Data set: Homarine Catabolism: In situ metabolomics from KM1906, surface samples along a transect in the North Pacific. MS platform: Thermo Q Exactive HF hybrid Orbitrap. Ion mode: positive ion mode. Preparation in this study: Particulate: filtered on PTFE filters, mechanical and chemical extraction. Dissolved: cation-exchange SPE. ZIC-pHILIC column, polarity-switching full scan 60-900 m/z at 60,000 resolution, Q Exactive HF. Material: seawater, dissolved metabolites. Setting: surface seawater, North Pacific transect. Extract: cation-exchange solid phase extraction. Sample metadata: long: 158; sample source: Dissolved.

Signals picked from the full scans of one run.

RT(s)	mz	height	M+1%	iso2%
953	159.149	1.5e4	-	-
954	304.937	1.8e4	-	-
954	384.403	1.7e4	-	-
954	460.855	1.5e4	-	-
955	77.039	3.5e4	-	-
955	456.883	2.5e4	-	-
956	244.933	3.5e4	-	-
957	314.147	2.0e4	-	-
957	241.003	1.5e4	-	-
958	390.964	3.4e4	-	-
958	378.863	1.5e4	-	-
959	344.892	2.6e4	-	-
959	138.091	1.7e4	-	-
960	304.900	3.8e4	-	-
960	440.906	2.6e4	-	-
960	354.051	1.6e4	-	-
960	172.097	1.5e4	-	-
961	375.938	1.6e4	-	-
962	73.077	1.5e4	-	-
962	165.068	1.5e4	-	-
962	128.082	1.5e4	-	-
962	444.895	2.1e4	-	-
963	280.163	1.6e4	-	-
964	124.041	2.2e4	-	-
965	195.088	1.5e4	-	-
966	77.039	3.6e4	-	-
967	249.185	1.7e4	-	-
968	266.915	1.8e4	-	-
969	401.887	5.6e4	-	-
969	133.097	2.9e4	-	-
969	124.041	1.6e4	-	-
969	468.942	1.5e4	-	-
970	136.950	3.7e4	-	-
970	660.817	1.8e4	-	-
971	547.916	1.5e4	-	-
971	84.058	1.5e4	-	-
972	582.839	2.3e4	-	-
972	364.867	1.6e4	-	-
973	261.144	1.5e4	-	-
974	116.071	4.2e4	-	-
974	435.951	2.0e4	-	-
974	316.188	1.6e4	-	-
977	362.929	2.1e4	-	-
977	384.403	2.0e4	-	-
977	157.122	1.5e4	-	-
977	249.185	1.5e4	-	-
978	596.879	2.0e4	-	-
978	166.050	1.5e4	-	-
979	357.973	2.1e4	-	-
979	203.934	1.5e4	-	-
980	600.850	2.4e4	-	-
980	294.973	1.8e4	-	-
981	506.853	1.9e4	-	-
982	216.160	1.7e4	-	-
983	284.295	1.5e4	-	-
985	195.088	1.5e4	-	-
986	184.889	3.5e4	-	-
986	240.884	2.2e4	-	-
986	416.862	1.5e4	-	-
988	212.165	1.6e4	-	-
988	93.070	1.6e4	-	-
989	443.899	1.5e4	-	-
990	162.907	3.8e4	-	-
992	125.108	1.6e4	-	-
993	560.814	1.6e4	-	-
994	416.374	1.6e4	-	-
995	397.916	4.1e4	-	-
995	157.122	1.6e4	-	-
995	208.127	1.5e4	-	-
1000	227.270	1.5e4	-	-
1001	111.039	1.6e4	-	-
1001	166.050	1.5e4	-	-
1002	404.859	1.9e4	-	-
1003	241.003	2.0e4	-	-
1003	209.154	1.5e4	-	-
1004	77.039	3.4e4	-	-
1004	82.053	1.5e4	-	-
1005	124.041	1.8e4	-	-
1005	383.877	1.8e4	-	-
1007	351.938	1.7e4	-	-
1007	460.855	1.7e4	-	-
1008	399.891	6.7e4	-	-
1008	206.140	1.5e4	-	-
1009	169.086	1.8e4	-	-
1009	556.843	1.5e4	-	-
1011	107.967	1.9e4	-	-
1011	202.180	1.5e4	-	-
1012	124.041	1.8e4	-	-
1012	197.154	1.5e4	-	-
1013	395.920	4.9e4	-	-
1013	473.898	2.3e4	-	-
1013	195.138	1.6e4	-	-
1014	522.873	2.7e4	-	-
1015	119.040	1.5e4	-	-
1016	101.035	1.6e4	-	-
1016	202.933	1.6e4	-	-
1017	143.011	1.7e4	-	-
1017	182.165	1.6e4	-	-
1017	109.076	1.6e4	-	-
1017	153.128	1.5e4	-	-
1017	468.942	1.5e4	-	-
1018	318.939	4.2e4	-	-
1018	115.051	1.6e4	-	-
1018	84.058	1.6e4	-	-
1019	504.862	2.6e4	-	-
1019	124.041	1.8e4	-	-
1019	462.147	1.5e4	-	-
1022	212.936	1.5e4	-	-
1023	261.143	1.6e4	-	-
1024	111.040	1.6e4	-	-
1025	296.918	1.9e4	-	-
1026	120.973	3.0e4	-	-
1028	418.895	1.6e4	-	-
1028	369.135	1.5e4	-	-
1029	280.900	2.1e4	-	-
1029	502.881	2.0e4	-	-
1029	251.985	1.8e4	-	-
1029	144.081	1.6e4	-	-
1029	61.049	1.5e4	-	-
1030	129.957	1.9e4	-	-
1030	123.081	1.6e4	-	-
1030	127.087	1.6e4	-	-
1030	242.955	1.6e4	-	-
1034	313.984	3.0e4	-	-
1034	340.268	2.0e4	-	-
1034	477.869	1.8e4	-	-
1034	470.938	1.8e4	-	-
1034	213.278	1.6e4	-	-
1035	218.936	6.3e4	-	-
1035	220.925	4.8e4	-	-
1035	164.930	4.5e4	-	-
1035	506.853	2.0e4	-	-
1035	195.122	1.7e4	-	-
1035	124.041	1.7e4	-	-
1036	315.921	2.3e4	-	-
1037	200.968	1.7e4	-	-
1038	338.870	1.8e4	-	-
1038	63.064	1.6e4	-	-
1039	60.058	2.7e4	-	-
1039	170.118	1.8e4	-	-
1040	334.090	1.7e4	-	-
1040	304.937	1.5e4	-	-
1040	189.113	1.5e4	-	-
1041	422.870	5.1e4	-	-
1041	374.904	1.6e4	-	-
1042	457.880	3.3e4	-	-
1042	188.128	2.0e4	-	-
1043	250.051	2.6e4	-	-
1043	518.902	1.5e4	-	-
1045	186.912	1.6e4	-	-
1046	274.894	1.7e4	-	-
1047	104.107	1.5e4	-	-
1047	159.149	1.5e4	-	-
1048	70.041	3.3e4	-	-
1048	97.051	2.8e4	-	-
1048	120.081	2.5e4	-	-
1048	144.081	2.3e4	-	-
1048	100.051	2.2e4	-	-
1048	129.091	2.2e4	-	-
1048	127.087	1.9e4	-	-
1048	211.062	1.7e4	-	-
1049	97.040	7.6e4	-	-
1049	120.056	7.1e4	-	-
1049	159.022	6.1e4	-	-
1049	123.056	5.7e4	-	-
1049	69.045	4.6e4	-	-
1049	107.061	3.2e4	-	-
1049	73.040	2.5e4	-	-
1049	375.938	2.3e4	-	-
1049	108.056	2.1e4	-	-
1049	240.069	2.0e4	-	-
1049	135.067	2.0e4	-	-
1049	108.045	1.9e4	-	-
1049	279.903	1.8e4	-	-
1049	287.179	1.7e4	-	-
1049	373.949	1.7e4	-	-
1050	96.056	7.2e4	-	-
1050	77.039	5.3e4	-	-
1050	277.098	3.0e4	-	-
1050	122.060	2.5e4	-	-
1050	124.040	2.1e4	-	-
1050	67.042	2.0e4	-	-
1050	333.056	1.9e4	-	-
1050	421.874	1.9e4	-	-
1050	381.881	1.8e4	-	-
1050	84.045	1.8e4	-	-
1050	214.984	1.7e4	-	-
1050	296.918	1.7e4	-	-
1050	93.070	1.5e4	-	-
1050	252.046	1.5e4	-	-
1051	452.881	2.7e4	-	-
1051	275.928	2.6e4	-	-
1051	117.103	2.4e4	-	-
1051	73.077	2.1e4	-	-
1051	230.916	1.7e4	-	-
1052	268.893	4.1e4	-	-
1052	105.070	2.2e4	-	-
1052	351.938	1.9e4	-	-
1053	101.080	1.8e4	-	-
1053	101.035	1.5e4	-	-
